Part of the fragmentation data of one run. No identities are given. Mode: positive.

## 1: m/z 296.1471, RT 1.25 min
Product m/z;height [%]
296.1491;4
164.0984;100
150.0775;8
149.0240;6
101.0620;4
87.0430;6
59.0523;4

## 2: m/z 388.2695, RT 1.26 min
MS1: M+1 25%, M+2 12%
Product m/z;height [%]
177.1164;6
133.0902;49
129.0582;29
111.0440;7
101.0634;10
89.0620;100
87.0456;4
57.0713;4
45.0344;16

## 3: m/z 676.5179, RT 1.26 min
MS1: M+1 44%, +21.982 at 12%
Product m/z;height [%]
676.5236;36
535.4992;8
184.0795;100

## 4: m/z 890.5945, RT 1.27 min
Product m/z;height [%]
863.5494;6
838.5654;6
833.6036;6
832.5733;6
831.5396;6
805.5978;6
788.6316;6
749.5434;6
682.4662;6
544.9167;6
536.3260;6
517.8005;6
475.4084;3
467.8151;3
465.0076;3
416.0897;6
404.2609;6
308.2346;3
307.3272;3
305.1286;3
302.0921;3
301.0768;3
296.7906;3
289.1079;3
288.3223;3
287.2256;3
286.7756;3
282.6967;3
281.3491;3
278.2789;3
245.2770;6
185.0858;6
184.0796;100
140.0933;6
129.9075;6
86.1003;6

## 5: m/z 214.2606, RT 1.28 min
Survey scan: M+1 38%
Product m/z;height [%]
214.2628;100
174.1978;8
158.1955;15
158.0718;8
156.0709;8
155.8550;8
155.0578;15
152.0433;8
142.0664;8
140.1083;8
133.9656;8
132.0757;8
126.0490;8
125.0585;8
123.0798;8
122.0514;8
121.0103;8
119.0518;8
118.9261;8
113.9417;8
111.0086;8
110.1087;8
109.8964;8
109.0656;15
107.0539;8
105.9574;15
85.1004;15
81.0719;15
72.0845;15
71.0892;22
57.0703;55
46.0664;48
45.0137;8
43.0545;22
41.9459;8
41.0406;15

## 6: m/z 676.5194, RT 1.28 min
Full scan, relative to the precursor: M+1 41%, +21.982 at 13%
Product m/z;height [%]
676.5169;47
535.4899;7
184.0815;100

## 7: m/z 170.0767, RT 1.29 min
Product m/z;height [%]
170.0752;100
155.0859;2
154.0550;4
153.0502;36
149.1633;2
143.0633;33
142.0582;8
141.0532;2
132.0451;4
130.0759;2
128.0546;8
125.0130;2
124.0830;2
117.0638;2
116.0517;25
115.0622;4
107.0540;2
106.0690;2
94.0425;2
93.0570;21
92.0511;6
89.0422;4
85.0538;2
84.0433;2
82.0518;2
81.0479;2
80.0527;4
77.0387;4
72.0845;2
70.0657;2
69.0296;2
68.0511;2
65.0385;4
63.0244;2
58.0695;2
43.0195;2

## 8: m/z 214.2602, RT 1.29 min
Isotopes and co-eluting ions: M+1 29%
Product m/z;height [%]
214.2589;100
196.1466;17
171.1215;8
170.0789;17
169.9469;8
169.0540;8
164.9767;8
155.0702;8
151.8148;8
149.0380;7
147.0766;7
145.1400;7
144.0466;7
143.0750;8
136.0215;17
132.0661;8
123.0550;8
122.0717;8
118.0496;8
116.0472;8
112.9270;8
105.0381;8
97.0480;8
95.0564;8
85.1018;25
71.0881;8
69.0016;17
64.9252;8
62.9508;8
57.0725;33
56.0525;8
55.0094;8
47.0416;8
46.0693;25
43.0554;25
41.0407;17

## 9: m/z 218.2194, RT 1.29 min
Product m/z;height [%]
218.2226;6
200.2083;4
157.0805;6
147.0595;27
146.0642;4
145.0808;100
130.0678;5
118.0680;14
106.0892;4
88.0768;6
70.0668;4

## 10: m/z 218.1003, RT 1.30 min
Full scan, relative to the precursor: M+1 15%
Product m/z;height [%]
173.0795;4
157.0805;7
147.0595;29
146.0676;4
145.0808;100
130.0694;5
118.0695;10
88.0781;7
70.0704;4

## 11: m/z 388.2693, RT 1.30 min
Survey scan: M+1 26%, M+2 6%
Product m/z;height [%]
177.1167;12
145.0791;5
133.0904;58
129.0600;27
111.0472;7
101.0650;8
89.0608;100
71.0869;5
45.0336;33

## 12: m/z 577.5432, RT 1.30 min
Product m/z;height [%]
577.5417;100
524.0109;3
356.9637;3
309.7443;3
265.2664;6
247.2555;3
239.2423;11
238.0655;3
221.2454;3
209.1367;1
207.7590;1
182.8425;1
179.8071;1
177.1279;1
169.8718;1
165.1627;1
163.1532;3
156.9537;1
153.1337;3
151.1609;3
149.1409;4
135.1248;3
133.0888;3
123.1236;3
109.1039;5
101.0989;3
97.1048;6
95.0866;10
89.0608;4
85.1018;3
83.0874;5
81.0719;4
71.0881;3
69.0728;4
67.0600;3
57.0725;3

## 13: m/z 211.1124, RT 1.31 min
Product m/z;height [%]
201.8319;33
194.0733;33
183.0684;33
177.0977;33
172.8075;29
171.0900;29
167.1442;29
165.0884;33
162.0866;33
157.0838;29
156.2025;29
153.0395;29
152.0415;29
151.0933;29
141.8737;29
139.8206;29
137.9227;29
136.9539;29
135.9820;29
135.1229;29
134.9531;33
131.9368;29
129.0742;29
127.0576;29
114.0617;100
98.0668;67
95.0864;33
86.0637;100
84.9228;29
82.9004;29
81.0744;29
80.9428;29
76.9190;29
70.0667;100
59.0513;67
41.0352;29

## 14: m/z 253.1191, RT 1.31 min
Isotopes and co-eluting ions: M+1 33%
Product m/z;height [%]
236.0679;33
225.0723;33
209.0836;33
201.9617;33
199.0939;100
197.0824;33
184.0929;33
180.1103;29
179.1121;33
178.0866;33
176.0948;29
175.0929;29
174.8680;29
173.0847;33
172.0878;29
171.1599;29
169.8899;29
165.9436;29
165.0811;29
164.2120;29
164.0373;29
157.0802;67
151.1158;33
145.0687;33
141.0580;33
135.0854;33
130.0644;67
122.0591;33
102.0988;33
97.0645;33
96.0839;33
95.0919;33
81.0744;33
78.8975;33
70.0703;33
69.0739;33

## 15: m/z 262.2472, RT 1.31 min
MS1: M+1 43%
Product m/z;height [%]
262.2510;67
253.1102;33
246.2794;33
244.2193;33
235.8003;33
214.2318;67
203.1217;29
202.1835;29
201.2413;29
200.9066;29
200.2100;100
195.9987;29
195.0633;29
191.0292;29
190.1619;29
188.0959;33
186.2175;29
185.9606;29
183.8298;29
182.0943;29
181.1983;29
175.0502;29
174.0976;29
173.8325;29
172.0067;29
171.8924;33
162.1277;33
146.0861;33
143.0664;33
134.0973;33
112.1144;33
102.0974;67
98.0640;33
97.0645;33
88.0819;67
71.0856;33

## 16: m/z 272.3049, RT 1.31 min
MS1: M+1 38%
Product m/z;height [%]
262.2487;25
247.1933;25
237.0947;25
235.2805;25
212.2432;25
209.1974;25
200.2100;25
187.0507;21
186.8643;21
186.1657;25
183.9175;21
181.0792;21
179.1309;21
175.9438;25
175.1543;21
175.0464;50
173.1680;25
169.1598;21
165.0486;21
164.0481;21
162.9214;21
138.8418;25
109.1066;25
105.0581;25
104.0751;50
101.8519;25
95.0851;25
85.1055;75
83.0848;50
79.0548;25
75.0289;100
71.0856;75
62.0640;25
58.0640;75
57.0703;100
43.0591;50

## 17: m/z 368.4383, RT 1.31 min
Product m/z;height [%]
368.4342;100
350.2402;10
333.1709;10
321.2057;10
302.2532;10
291.8191;10
287.1850;10
279.9058;9
279.1445;9
278.1217;10
275.0972;20
245.1558;10
244.1710;20
233.1169;10
231.8119;10
210.7737;10
208.0829;10
202.8294;10
197.0547;10
191.0739;10
179.9161;10
177.1539;20
173.0700;10
153.0952;10
121.9365;10
115.0786;10
106.0920;10
101.0578;41
95.0864;10
89.0554;10
87.0417;10
81.0693;10
72.0689;10
57.0713;9
55.9778;9
44.0468;10

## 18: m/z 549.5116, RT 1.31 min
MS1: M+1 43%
Product m/z;height [%]
549.5190;100
331.1372;7
313.2859;7
308.9454;7
307.8891;7
304.1056;7
296.0380;7
265.2615;7
247.2286;7
239.2462;15
238.2235;7
237.2267;7
232.2037;7
206.9694;7
191.2138;7
190.1174;7
181.1095;7
180.0009;7
153.0413;7
145.0484;7
123.1188;7
121.1107;7
109.1052;15
108.9188;7
101.0648;7
97.0991;15
96.8639;7
93.0717;15
89.8662;7
83.0873;15
73.9421;7
71.0904;7
69.0727;7
67.0404;7
57.0724;15
55.0062;7

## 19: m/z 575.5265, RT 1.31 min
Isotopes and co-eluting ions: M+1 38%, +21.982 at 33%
Product m/z;height [%]
575.5297;100
549.5124;6
544.7295;6
386.2875;9
292.2418;3
291.7519;3
279.1070;3
268.1649;3
265.2615;9
249.2103;3
247.2529;3
237.2376;6
204.0602;3
179.1854;3
174.0197;3
163.1511;3
162.0007;3
158.8395;3
151.1504;6
150.0724;3
149.1407;6
146.8515;3
137.1332;3
135.1279;3
127.1194;3
125.1009;3
123.1234;3
121.1107;6
109.1066;6
97.1061;6
95.0878;6
81.0769;6
69.0704;6
67.0576;9
57.0809;3
46.0044;3

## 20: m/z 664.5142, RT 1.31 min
Product m/z;height [%]
664.5076;41
608.4137;71
607.4192;32
575.5297;43
552.3592;71
551.3456;13
534.2806;6
523.4890;13
522.4799;6
518.2993;6
515.7748;6
514.6583;6
503.7145;6
496.2856;25
495.2811;6
491.4603;6
483.9217;6
463.4964;6
417.8630;6
402.7250;6
386.2930;6
360.3699;6
318.6744;6
281.2500;6
278.2928;6
242.2401;6
240.0991;6
235.1986;6
196.7826;6
193.1152;6
184.0814;100
177.1090;6
146.0980;6
133.9883;6
87.0496;6
84.9047;6

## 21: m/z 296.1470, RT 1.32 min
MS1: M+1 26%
Product m/z;height [%]
296.1492;5
281.9481;4
164.0967;100
150.0845;9
149.0326;7
136.0656;16
132.0805;4
130.0708;4
87.0483;7
75.0337;4
71.0157;4
59.0513;9
57.0703;4
55.0187;4
45.0354;4

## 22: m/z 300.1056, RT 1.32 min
Product m/z;height [%]
282.2880;6
138.0779;4
137.0690;6
136.0656;63
133.0902;41
89.0620;100
45.0344;88

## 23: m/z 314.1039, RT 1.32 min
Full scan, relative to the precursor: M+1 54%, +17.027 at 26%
Product m/z;height [%]
271.0933;11
239.8444;5
235.1102;5
226.1213;5
224.7519;5
219.0743;5
218.0562;5
217.1627;5
214.2400;5
212.1163;5
207.0443;5
194.1203;5
185.0666;5
164.0679;11
156.0691;11
153.9188;5
150.1878;5
149.0686;5
147.1241;5
146.1167;5
143.0513;5
141.1031;11
136.0656;100
135.1164;5
134.0257;5
133.0546;5
131.0794;5
130.0692;11
127.1099;5
103.0225;11
97.0341;26
91.0558;11
89.0607;16
70.0667;21
64.9160;11
60.0436;11

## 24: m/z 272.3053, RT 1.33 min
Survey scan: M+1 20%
Product m/z;height [%]
272.3091;74
254.2627;9
230.1691;13
227.1980;9
186.1693;9
174.0269;9
163.1527;9
160.0122;4
159.9038;4
158.1015;4
155.9144;4
136.0851;9
124.1139;9
121.1013;9
117.0756;9
109.1050;13
104.0692;17
97.0976;9
95.0877;21
85.1015;58
83.0898;9
81.0730;9
75.0276;100
72.0855;9
71.0879;77
70.0690;9
69.0703;13
67.0587;9
62.0618;63
58.0650;21
57.0713;75
55.0573;9
45.0344;9
44.0505;40
43.0535;21
41.0388;9

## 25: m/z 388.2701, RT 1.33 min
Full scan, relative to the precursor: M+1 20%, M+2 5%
Product m/z;height [%]
371.2473;4
177.1162;9
133.0885;65
129.0581;22
111.0454;6
101.0647;9
89.0619;100
57.0713;3
45.0344;35

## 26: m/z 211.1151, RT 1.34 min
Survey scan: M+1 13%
Product m/z;height [%]
211.1122;59
196.1028;7
184.0927;7
175.0909;4
173.8156;4
167.1222;4
155.0750;4
152.0708;11
149.0410;4
148.0390;4
140.1097;4
134.0630;7
133.0982;4
124.0858;4
123.0703;4
121.0487;4
114.0586;45
111.0869;4
98.9650;4
98.0625;39
96.0453;11
94.0681;4
93.0676;4
86.0636;48
84.0456;4
82.0681;4
75.0251;4
71.0512;4
70.0666;100
68.0532;14
67.0564;4
60.0522;7
59.0523;7
58.0661;7
57.0235;4
42.0314;4

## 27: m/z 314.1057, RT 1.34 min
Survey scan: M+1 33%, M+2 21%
Product m/z;height [%]
252.1271;5
220.0882;5
210.1047;5
201.8237;5
182.0808;5
179.0235;5
178.0808;5
177.1200;5
169.1029;5
165.0430;5
161.9791;5
160.0656;5
158.0715;5
154.0564;5
153.8297;5
150.0326;10
149.0273;5
140.1147;5
136.0638;100
133.1095;5
130.0723;5
123.1186;5
114.0961;5
112.8550;10
109.1036;5
107.9178;5
104.1352;5
97.0326;16
87.0311;5
85.1015;5
71.0512;10
70.0678;10
67.0403;5
60.0468;5
57.0702;5
53.0405;5

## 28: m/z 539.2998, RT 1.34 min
Product m/z;height [%]
539.3073;40
522.1613;40
506.1423;40
418.0464;100
417.8913;40
417.0499;80
385.2878;60
367.3259;60
344.0419;40
343.0287;60
311.2441;60
289.1935;20
284.0708;80
283.0627;100
282.0587;100
281.0682;40
268.2612;40
242.7345;20
238.1365;20
226.0873;20
225.0699;20
224.0905;40
223.1532;20
222.0838;20
215.1871;20
211.1551;20
207.7625;20
186.1329;20
185.1391;40
183.1024;20
173.1678;20
171.1008;20
164.1343;20
147.0711;40
145.1091;40
93.0730;40

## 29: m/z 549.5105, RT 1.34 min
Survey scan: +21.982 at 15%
Product m/z;height [%]
378.1024;25
377.3103;25
331.1445;50
315.2013;25
311.2416;25
310.1591;25
299.9289;25
298.1572;25
277.2011;25
265.2680;25
237.2265;100
211.2184;75
194.1730;25
189.1765;25
188.9563;25
184.0793;25
181.0147;25
165.1622;25
164.2028;25
149.1474;25
141.0428;25
123.0843;25
121.1044;25
111.1180;25
109.1021;75
108.0901;25
99.0782;25
97.0990;50
95.0891;50
85.1041;50
83.0847;50
81.0705;50
71.0903;50
69.0680;50
65.9105;50
61.9533;50

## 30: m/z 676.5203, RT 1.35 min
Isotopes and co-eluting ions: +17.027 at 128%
Product m/z;height [%]
676.5158;39
535.5053;5
184.0774;100

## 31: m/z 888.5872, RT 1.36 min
Product m/z;height [%]
885.8763;3
870.6082;3
833.6107;5
831.6155;7
829.5742;3
820.7251;3
808.6072;5
778.0341;3
738.0555;3
678.5389;79
651.9130;3
545.4246;3
454.8232;3
262.0619;5
187.1371;3
185.0914;3
184.0794;100
85.9151;3
77.0829;3

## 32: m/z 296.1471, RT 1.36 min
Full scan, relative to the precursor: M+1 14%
Product m/z;height [%]
164.0984;100
150.0826;4
149.0273;9
136.0654;7
59.0502;6

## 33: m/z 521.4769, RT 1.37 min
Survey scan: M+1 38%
Product m/z;height [%]
521.4744;100
453.4874;15
396.3369;15
367.3287;29
331.7484;15
293.2394;15
257.1956;15
233.1703;15
229.1299;7
227.0520;7
217.1107;7
213.1736;15
211.8808;7
211.2226;22
211.0429;15
210.7572;15
203.7911;7
201.1315;22
175.0575;7
174.0085;7
167.1514;7
164.1056;7
163.1546;7
162.8944;7
161.1396;7
155.0156;22
151.0155;7
150.0620;15
149.1166;7
123.1187;15
120.0858;22
95.0891;22
85.1003;15
83.0898;22
81.0718;29
54.0463;15

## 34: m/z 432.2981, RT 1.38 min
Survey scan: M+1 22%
Product m/z;height [%]
415.2638;6
221.1444;4
184.0793;4
177.1200;18
133.0901;74
89.0619;100
87.0468;3
45.0334;20

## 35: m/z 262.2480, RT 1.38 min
Product m/z;height [%]
262.2507;23
244.2344;14
244.1070;5
243.1287;5
240.9074;5
200.2077;100
180.2327;5
179.1025;5
172.1797;5
170.0894;5
160.1171;5
156.1777;9
155.0400;5
153.0585;5
150.0275;5
132.1110;5
128.9623;5
109.1006;5
108.8615;5
106.0658;5
105.0695;5
103.0324;5
102.0987;19
89.0433;5
88.0752;33
84.0868;5
83.0923;5
75.0288;5
71.0867;9
70.0702;9
66.9908;5
61.0265;5
60.0457;5
57.0776;5
45.0344;9
43.0553;9

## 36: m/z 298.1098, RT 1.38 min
Product m/z;height [%]
136.0670;100
61.0111;4

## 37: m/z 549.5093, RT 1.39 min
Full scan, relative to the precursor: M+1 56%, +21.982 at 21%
Product m/z;height [%]
298.3513;6
136.0654;100
81.0730;4
61.0144;4

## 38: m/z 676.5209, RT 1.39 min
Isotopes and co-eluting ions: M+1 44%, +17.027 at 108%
Product m/z;height [%]
676.5194;44
535.4988;4
184.0793;100

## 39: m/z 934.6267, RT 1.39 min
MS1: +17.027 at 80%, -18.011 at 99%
Product m/z;height [%]
890.6299;19
724.4803;19
691.6782;10
688.3040;10
676.5413;100
676.0808;10
633.9992;10
615.8295;10
597.7005;10
590.3875;10
585.9567;10
580.9123;10
481.1982;19
478.8889;10
478.0035;10
475.7632;10
464.1223;10
459.5016;10
457.0827;10
450.7918;10
448.7501;10
441.5125;10
441.1404;10
383.4142;10
362.2180;10
353.7386;10
353.4188;10
346.8839;10
345.9475;10
310.8475;10
309.0340;10
240.7286;10
238.2666;10
207.1047;10
184.0831;78
168.9567;10

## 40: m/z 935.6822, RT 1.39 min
Product m/z;height [%]
935.6768;100
917.6235;20
903.4426;20
869.7040;40
835.4373;20
787.8411;40
768.4983;20
741.3921;20
740.3631;20
702.1702;20
695.3644;20
668.3561;20
652.1101;17
651.3818;17
649.1204;20
579.1353;20
570.2612;20
558.9742;20
549.8643;20
520.6241;20
508.2502;20
472.6508;20
465.2887;20
406.4814;20
334.3309;20
308.1748;20
299.2939;20
292.8977;20
274.8964;20
227.1917;20
184.0850;20
140.1230;20
129.9457;20
108.9817;20
91.1268;20
76.0916;20

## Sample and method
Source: Homo sapiens
Acquired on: ABI Sciex 6600 TripleTOF
Material: breast cancer cells
Genotype: YEATS5 knockdown
Strain: MCF-7
Run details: sample source: MCF-7 cell; chromatography: Reversed phase; ACQUITY UPLC BEH Amide (100 x 2.1mm,1.7um)
Project: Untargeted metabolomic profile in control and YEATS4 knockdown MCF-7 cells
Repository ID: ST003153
